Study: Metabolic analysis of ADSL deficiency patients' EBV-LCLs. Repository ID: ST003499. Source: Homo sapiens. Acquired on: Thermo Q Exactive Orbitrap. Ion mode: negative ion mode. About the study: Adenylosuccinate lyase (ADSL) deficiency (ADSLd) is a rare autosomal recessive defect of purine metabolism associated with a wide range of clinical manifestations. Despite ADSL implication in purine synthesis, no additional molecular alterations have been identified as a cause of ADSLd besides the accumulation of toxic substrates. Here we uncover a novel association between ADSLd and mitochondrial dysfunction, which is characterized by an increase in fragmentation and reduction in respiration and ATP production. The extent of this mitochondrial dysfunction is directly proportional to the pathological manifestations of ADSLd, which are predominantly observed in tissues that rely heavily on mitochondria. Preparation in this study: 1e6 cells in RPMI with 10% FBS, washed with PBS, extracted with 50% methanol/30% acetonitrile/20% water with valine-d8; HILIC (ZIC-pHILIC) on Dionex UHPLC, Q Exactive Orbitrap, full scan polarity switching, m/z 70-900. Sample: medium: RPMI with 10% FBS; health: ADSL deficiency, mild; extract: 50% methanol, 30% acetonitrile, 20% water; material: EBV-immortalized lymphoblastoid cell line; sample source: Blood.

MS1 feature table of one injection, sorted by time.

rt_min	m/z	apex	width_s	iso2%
14.71	219.207	4.3e4	18	-
14.75	258.892	1.2e5	194	-
14.78	358.901	4.6e4	11	-
14.80	406.850	4.7e4	36	-
14.80	172.062	4.5e4	14	-
14.82	123.902	3.7e5	47	-
14.82	140.035	5.1e4	260	-
14.84	302.052	3.2e5	9	-
14.84	125.900	1.4e5	19	-
14.84	342.045	7.8e4	9	-
14.84	209.009	6.6e4	13	-
14.86	159.528	7.0e4	6	-
14.86	216.051	5.9e4	9	-
14.88	170.102	4.7e4	66	-
14.90	94.993	3.3e5	11	-
14.93	108.022	5.2e4	9	-
14.97	78.959	3.0e5	8	-
14.99	521.984	9.0e4	47	-
15.01	101.025	3.6e5	29	-
15.03	143.916	2.3e5	135	-
15.05	125.900	1.0e5	14	-
15.10	94.993	3.7e5	15	-
15.12	174.955	1.1e5	190	-
15.14	125.900	1.4e5	11	-
15.14	219.209	4.1e4	29	-
15.16	85.030	3.4e5	176	-
15.16	99.020	4.8e4	145	-
15.16	219.144	4.5e4	9	-
15.20	94.993	3.8e5	5	-
15.20	78.959	2.6e5	14	-
15.22	346.845	1.0e5	196	-
15.22	122.994	5.3e4	15	-
15.22	176.942	4.2e4	17	-
15.24	73.030	4.3e5	60	-
15.29	452.810	5.5e4	14	-
15.31	103.015	5.5e4	47	-
15.33	123.902	3.9e5	9	-
15.33	125.900	1.3e5	6	-
15.33	152.072	6.5e4	210	-
15.35	280.874	9.4e4	190	-
15.37	145.098	1.8e5	14	-
15.37	118.918	7.2e4	5	-
15.41	111.009	7.0e4	20	-
15.46	78.919	3.0e5	78	-
15.46	125.900	1.4e5	8	-
15.48	101.024	3.0e5	11	-
15.50	94.993	4.3e5	18	-
15.52	219.141	5.1e4	10	-
15.56	73.030	3.9e5	8	-
15.56	111.009	6.7e4	34	-
15.58	169.051	4.2e4	15	-
15.63	125.900	1.1e5	10	-
15.65	91.040	3.0e5	50	-
15.65	117.019	3.0e5	14	-
15.65	83.036	9.6e4	234	-
15.65	219.208	4.6e4	5	-
15.73	76.970	2.1e5	50	-
15.75	78.959	2.3e5	29	-
15.75	125.900	1.5e5	14	-
15.75	301.051	6.2e4	15	-
15.77	195.086	2.6e5	15	-
15.80	156.078	4.8e4	14	-
15.82	174.102	6.9e4	11	-
15.84	131.083	3.8e5	14	-
15.84	235.079	7.4e4	14	-
15.86	194.869	7.8e4	193	-
15.86	229.062	6.2e4	15	-
15.88	117.019	2.7e5	11	-
15.88	214.833	4.8e4	107	-
15.90	123.902	3.8e5	33	-
15.92	238.892	1.3e5	13	-
15.92	126.056	6.0e4	158	-
15.94	125.900	1.2e5	6	-
15.99	123.947	5.7e4	11	-
16.07	117.019	2.6e5	6	-
16.07	125.900	1.3e5	6	-
16.09	80.917	3.4e5	130	-
16.11	123.902	4.0e5	23	-
16.15	125.900	1.2e5	6	-
16.15	196.867	7.4e4	148	-
16.15	211.098	4.6e4	55	-
16.20	219.143	5.2e4	11	-
16.22	430.828	4.9e4	56	-
16.22	115.051	4.8e4	10	-
16.26	212.835	4.7e4	76	-
16.26	158.925	4.3e4	22	-
16.28	318.858	2.2e5	17	-
16.28	78.959	1.8e5	23	-
16.28	125.900	1.3e5	9	-
16.32	117.019	3.0e5	70	-
16.37	171.032	6.9e4	210	-
16.41	125.900	1.2e5	24	-
16.45	98.967	2.2e5	147	-
16.45	111.009	6.3e4	39	-
16.45	283.155	4.3e4	103	-
16.50	219.144	4.3e4	14	-
16.52	256.891	5.8e4	139	-
16.52	312.902	4.7e4	15	-
16.54	123.902	3.9e5	17	-
16.58	94.964	7.9e4	187	-
16.60	78.919	3.0e5	13	-
16.60	94.984	4.3e4	76	-
16.62	146.966	3.8e5	112	-
16.62	255.901	6.3e4	71	-
16.73	125.900	1.4e5	42	-
16.79	73.030	4.1e5	100	-
16.79	388.835	4.2e4	37	-
16.83	137.036	7.7e4	270	-
16.85	91.040	3.2e5	125	-
16.88	317.866	4.4e4	18	-
16.90	111.009	5.6e4	20	-
16.96	127.015	6.2e4	295	-
17.07	164.939	5.0e4	132	-
17.13	115.004	9.2e4	45	-
17.15	123.902	3.7e5	18	-
17.17	111.009	5.1e4	13	-
17.19	125.900	1.5e5	24	-
17.22	134.961	2.5e5	263	-
17.24	123.947	1.5e5	8	-
17.28	172.970	7.8e4	130	-
17.32	99.009	7.8e4	148	-
17.34	78.919	2.7e5	43	-
17.34	126.020	4.1e4	13	-
17.36	94.984	4.3e4	44	-
17.38	125.900	1.1e5	9	-
17.38	118.051	4.2e4	29	-
17.43	222.765	4.3e4	15	-
17.49	308.883	5.9e4	53	-
17.53	73.030	4.1e5	37	-
17.53	125.900	1.3e5	8	-
17.53	111.009	5.3e4	18	-
17.53	114.902	5.2e4	84	-
17.55	74.994	1.7e5	277	-
17.55	99.009	6.5e4	11	-
17.55	114.938	5.7e4	47	-
17.55	160.849	5.1e4	62	-
17.58	123.902	3.8e5	9	-
17.58	116.935	4.4e4	29	-
17.62	125.900	1.2e5	13	-
17.62	288.887	9.0e4	93	-
17.62	361.865	5.5e4	20	-
17.62	111.009	4.3e4	5	-
17.64	414.848	5.5e4	17	-
17.66	122.994	5.3e4	20	-
17.68	80.012	4.7e5	134	-
17.68	115.004	7.4e4	13	-
17.70	111.009	4.9e4	11	-
17.72	341.869	7.0e4	34	-
17.72	118.009	5.8e4	137	-
17.75	120.972	1.9e5	133	-
17.75	320.875	4.8e4	50	-
17.77	143.916	3.4e5	80	-
17.77	123.946	9.4e4	4	-
17.79	500.815	9.5e4	37	-
17.79	158.851	4.4e4	51	-
17.81	178.815	6.5e4	36	-
17.81	176.817	4.8e4	22	-
17.85	125.900	1.4e5	18	-
17.85	99.009	6.6e4	23	-
17.85	376.866	6.2e4	10	-
17.87	96.988	3.7e5	6	-
17.87	101.981	1.0e5	24	-
17.87	556.807	6.1e4	13	-
17.87	606.781	4.7e4	18	-
17.89	200.933	7.6e4	19	-
17.91	609.789	7.9e4	13	-
17.91	503.824	7.7e4	13	-
17.91	180.952	6.9e4	16	-
17.91	115.004	5.8e4	8	-
17.91	576.802	5.5e4	9	-
17.91	83.014	4.5e4	31	-
17.91	158.976	4.4e4	5	-
17.91	142.963	4.1e4	11	-
17.94	169.850	4.3e5	557	-
17.94	76.970	1.6e5	16	-
17.94	100.996	1.6e5	6	-
17.94	118.952	1.5e5	18	-
17.94	178.975	6.4e4	14	-
17.94	250.037	5.8e4	13	-
17.94	470.838	5.1e4	9	-
17.94	108.022	4.3e4	11	-
17.96	140.966	1.8e5	42	-
17.96	125.900	1.3e5	5	-
17.98	73.030	4.3e5	35	-
17.98	162.952	1.9e5	16	-
17.98	155.071	1.2e5	329	-
17.98	232.925	6.3e4	10	-
17.98	122.973	5.9e4	7	-
18.00	196.936	2.6e5	28	-
18.00	372.894	7.3e4	20	-
18.02	224.916	3.3e5	24	-
18.02	180.958	2.5e5	28	-
18.02	162.938	1.9e5	18	-
18.02	266.929	1.7e5	24	-
18.02	134.986	1.3e5	25	-
18.02	332.901	9.5e4	15	-
18.04	100.996	2.4e5	11	-
18.04	417.856	1.3e5	13	-
18.04	184.961	1.3e5	10	-
18.04	228.968	1.3e5	9	-
18.04	813.736	5.2e4	12	-
18.06	158.944	3.6e5	28	-
18.06	124.983	2.5e5	15	-
18.06	482.872	1.5e5	11	-
18.06	450.842	1.4e5	13	-
18.06	211.953	1.2e5	10	-
18.06	206.047	1.1e5	23	-
18.06	352.894	1.0e5	10	-
18.06	71.983	6.8e4	20	-
18.06	574.821	5.5e4	8	-
18.08	270.943	5.0e5	15	-
18.08	348.388	4.8e5	10	-
18.08	100.982	3.9e5	14	-
18.08	291.896	3.7e5	15	-
18.08	310.935	3.5e5	14	-
18.08	264.908	2.3e5	20	-
18.08	568.833	2.2e5	13	-
18.08	303.910	1.9e5	9	-
18.08	134.973	1.7e5	10	-
18.08	115.001	1.4e5	10	-
18.08	306.898	1.3e5	20	-
18.08	184.993	5.8e4	21	-
18.08	81.991	5.4e4	13	-
18.08	180.971	5.3e4	16	-
18.08	758.754	5.1e4	15	-
18.10	590.816	4.4e5	11	-
18.10	277.925	4.2e5	14	-
18.10	116.960	4.0e5	5	-
18.10	394.851	3.8e5	19	-
18.10	401.370	3.4e5	11	-
18.10	344.877	3.0e5	15	-
18.10	652.791	2.8e5	15	-
18.10	453.851	2.7e5	11	-
18.10	665.779	2.5e5	11	-
18.10	364.874	2.3e5	11	-
18.10	165.973	2.0e5	8	-
18.10	771.744	1.5e5	8	-
18.10	449.862	1.5e5	10	-
18.10	237.932	1.4e5	9	-
18.10	654.789	1.4e5	9	-
18.10	288.887	1.2e5	16	-
18.10	802.743	1.0e5	18	-
18.10	199.955	1.0e5	10	-
18.12	314.900	5.1e5	13	-
18.12	145.984	4.8e5	15	-
18.12	559.815	3.7e5	9	-
18.12	293.920	3.7e5	13	-
18.12	253.927	3.3e5	15	-
18.12	230.948	2.9e5	13	-
18.12	227.948	2.6e5	16	-
18.12	124.972	1.9e5	14	-
18.12	295.406	1.9e5	14	-
18.12	416.900	1.8e5	13	-
18.12	399.884	1.7e5	11	-
18.12	685.775	1.7e5	9	-
18.12	246.930	1.6e5	24	-
18.12	82.974	1.6e5	13	-
18.12	632.793	1.5e5	11	-
18.12	473.859	1.4e5	9	-
18.12	610.824	1.2e5	8	-
18.12	340.909	1.1e5	6	-
18.12	85.986	1.1e5	14	-
18.12	601.806	1.1e5	10	-
18.12	621.816	6.3e4	10	-
18.14	182.989	4.5e5	19	-
18.14	368.384	4.3e5	10	-
18.14	462.869	4.1e5	14	-
18.14	402.884	3.7e5	11	-
18.14	343.897	3.5e5	13	-
18.14	228.944	3.4e5	14	-
18.14	468.856	3.3e5	11	-
18.14	311.892	3.0e5	13	-
18.14	359.892	2.7e5	13	-
18.14	431.869	2.7e5	9	-
18.14	376.907	2.6e5	11	-
18.14	164.978	2.4e5	14	-
18.14	99.006	2.2e5	18	-
18.14	397.861	2.1e5	13	-
18.14	738.758	1.5e5	10	-
18.14	334.918	1.3e5	9	-
18.14	138.999	1.2e5	15	-
18.14	515.851	1.2e5	10	-
18.14	228.951	1.0e5	13	-
18.14	652.815	6.5e4	15	-
18.14	323.883	4.7e4	11	-
18.14	122.981	4.6e4	16	-
18.16	162.967	4.6e5	16	-
18.16	162.966	4.1e5	18	-
18.16	296.909	4.0e5	15	-
18.16	389.878	3.5e5	14	-
18.16	200.957	2.8e5	25	-
18.16	434.844	2.7e5	16	-
18.16	147.963	2.4e5	16	-
18.16	370.873	1.8e5	18	-
18.16	579.812	1.6e5	10	-
18.16	162.948	1.5e5	13	-
18.16	376.867	1.4e5	8	-
18.16	274.926	1.3e5	13	-
18.16	122.963	1.3e5	14	-
18.16	130.964	1.1e5	9	-
18.16	169.968	9.0e4	16	-
18.16	158.989	6.6e4	8	-
18.16	246.898	5.4e4	10	-
18.16	542.810	4.1e4	18	-
18.19	228.957	4.7e5	18	-
18.19	162.981	2.2e5	15	-
18.19	184.976	2.1e5	16	-
18.19	348.889	2.0e5	16	-
18.19	166.965	1.6e5	18	-
18.19	128.981	1.5e5	14	-
18.19	180.926	1.5e5	4	-
18.19	191.950	1.3e5	9	-
18.19	228.895	1.2e5	15	-
18.19	228.965	1.1e5	16	-
18.19	606.788	1.1e5	5	-
18.19	306.922	5.5e4	21	-
18.19	184.942	5.4e4	18	-
18.19	166.978	4.7e4	14	-
18.21	562.800	4.1e5	9	-
18.21	162.954	3.3e5	5	-
18.21	734.735	2.0e5	9	-
18.21	123.971	2.0e5	15	-
18.21	620.784	1.3e5	9	-
18.21	258.909	1.1e5	11	-
18.21	584.807	9.6e4	6	-
18.21	302.891	9.1e4	5	-
18.21	290.933	6.1e4	15	-
18.21	196.867	4.7e4	22	-
18.21	163.017	4.3e4	13	-
18.21	122.954	4.1e4	10	-
18.23	375.870	4.8e5	11	-
18.23	500.826	4.6e5	10	-
18.23	72.970	3.7e5	5	-
18.23	840.701	2.3e5	9	-
18.23	272.901	2.0e5	11	-
18.23	383.857	1.6e5	8	-
18.23	330.881	1.3e5	8	-
18.23	312.894	1.1e5	11	-
18.23	673.767	1.1e5	11	-
18.23	524.805	8.5e4	8	-
18.25	372.879	3.6e5	11	-
18.25	180.952	1.1e5	23	-
18.25	82.974	8.2e4	13	-
18.27	394.862	3.3e5	8	-
18.27	328.889	2.9e5	11	-
18.27	284.899	2.7e5	8	-
18.27	456.860	2.5e5	9	-
18.27	644.745	1.8e5	6	-
18.27	100.974	1.8e5	6	-
18.27	363.860	1.6e5	10	-
18.27	578.773	1.2e5	8	-
18.27	458.833	9.8e4	5	-
18.27	478.843	6.7e4	5	-
18.27	290.894	5.5e4	8	-
18.29	538.781	2.4e5	9	-
18.29	516.799	2.0e5	8	-
18.29	278.882	1.7e5	13	-
18.29	856.675	8.6e4	5	-
18.29	187.934	7.2e4	5	-
18.29	750.711	6.9e4	5	-
18.31	222.924	5.4e5	13	-
18.31	472.809	2.1e5	9	-
18.31	206.929	2.1e5	13	-
18.31	532.774	1.6e5	6	-
18.31	344.853	1.4e5	12	-
18.31	368.842	1.3e5	6	-
18.31	410.836	1.3e5	8	-
18.31	424.830	1.3e5	5	-
18.31	161.958	1.2e5	18	-
18.31	371.847	9.9e4	6	-
18.31	269.901	9.8e4	6	-
18.31	434.814	9.2e4	8	-
18.31	472.835	8.7e4	8	-
18.31	280.883	8.5e4	6	-
18.31	350.896	7.4e4	9	-
18.31	220.945	6.9e4	13	-
18.31	200.933	6.1e4	13	-
18.31	129.019	4.4e4	13	-
18.33	448.790	4.1e5	9	-
18.33	266.914	2.9e5	17	-
18.33	388.853	2.5e5	9	-
18.33	166.936	1.8e5	15	-
18.33	554.755	1.6e5	5	-
18.33	184.947	1.2e5	17	-
18.33	174.918	1.2e5	19	-
18.33	488.783	1.0e5	6	-
18.33	288.875	7.9e4	11	-
18.33	158.950	7.3e4	9	-
18.33	163.937	5.7e4	17	-
18.33	206.047	4.9e4	9	-
18.33	124.122	4.5e4	10	-
18.36	382.819	3.7e5	14	-
18.36	244.932	2.7e5	18	-
18.36	306.868	1.2e5	10	-
18.36	366.870	1.1e5	13	-
18.36	344.863	1.0e5	13	-
18.36	240.890	7.9e4	12	-
18.36	360.837	7.7e4	13	-
18.36	216.931	7.5e4	20	-
18.38	238.889	4.1e5	23	-
